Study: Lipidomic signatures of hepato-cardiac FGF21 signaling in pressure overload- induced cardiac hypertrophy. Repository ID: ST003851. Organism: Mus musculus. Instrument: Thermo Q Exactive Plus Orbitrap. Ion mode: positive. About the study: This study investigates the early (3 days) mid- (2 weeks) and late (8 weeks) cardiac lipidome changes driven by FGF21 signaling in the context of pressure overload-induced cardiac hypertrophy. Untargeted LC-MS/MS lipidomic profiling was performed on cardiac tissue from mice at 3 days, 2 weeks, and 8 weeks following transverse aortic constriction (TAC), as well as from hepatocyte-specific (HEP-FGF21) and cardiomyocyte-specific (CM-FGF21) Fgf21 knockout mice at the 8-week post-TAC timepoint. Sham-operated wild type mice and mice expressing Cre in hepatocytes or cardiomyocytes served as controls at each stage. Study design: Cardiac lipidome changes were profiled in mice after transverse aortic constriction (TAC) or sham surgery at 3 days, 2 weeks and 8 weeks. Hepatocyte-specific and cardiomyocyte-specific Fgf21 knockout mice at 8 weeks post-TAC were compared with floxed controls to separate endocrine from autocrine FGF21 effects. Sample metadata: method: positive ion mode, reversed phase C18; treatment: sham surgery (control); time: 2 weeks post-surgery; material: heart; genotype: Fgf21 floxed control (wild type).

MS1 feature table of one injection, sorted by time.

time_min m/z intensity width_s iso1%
10.32 759.5493 1.6e5 9 -
10.32 849.6484 1.0e5 9 -
10.32 891.6568 8.1e4 9 -
10.34 870.6687 6.6e5 24 58
10.34 534.5240 6.0e5 10 38
10.34 829.6780 5.2e5 12 58
10.34 823.6404 3.7e5 19 -
10.34 791.5772 2.5e5 21 -
10.34 580.4934 9.8e4 7 -
10.34 894.6463 9.4e4 17 -
10.34 777.2641 9.2e4 10 -
10.34 502.3734 8.4e4 109 -
10.34 487.5062 7.3e4 37 -
10.35 782.5682 2.3e6 12 47
10.35 552.5346 1.0e6 10 39
10.35 814.5150 2.3e5 15 46
10.35 985.6695 2.0e5 12 100
10.35 1497.1430 1.8e5 13 48
10.37 770.6073 1.8e6 17 46
10.37 657.4497 2.2e5 14 146
10.37 596.5730 7.8e4 4 -
10.37 267.1586 7.4e4 182 -
10.39 798.5406 1.8e6 28 47
10.39 224.1278 1.6e6 196 -
10.39 184.1806 1.9e5 239 -
10.41 809.5797 3.7e5 13 -
10.41 502.3156 1.7e5 69 40
10.41 540.5349 1.5e5 9 -
10.41 856.6523 1.3e5 21 -
10.41 222.1122 1.3e5 215 -
10.42 784.5854 2.2e5 18 63
10.42 907.6900 1.3e5 11 -
10.42 332.2426 7.5e4 81 -
10.46 1087.7379 4.4e5 10 71
10.46 893.6741 1.9e5 12 -
10.46 665.5506 1.6e5 11 -
10.46 584.5612 1.6e5 9 -
10.46 957.6743 1.4e5 9 62
10.46 778.6434 1.3e5 13 44
10.46 1109.7197 1.0e5 9 82
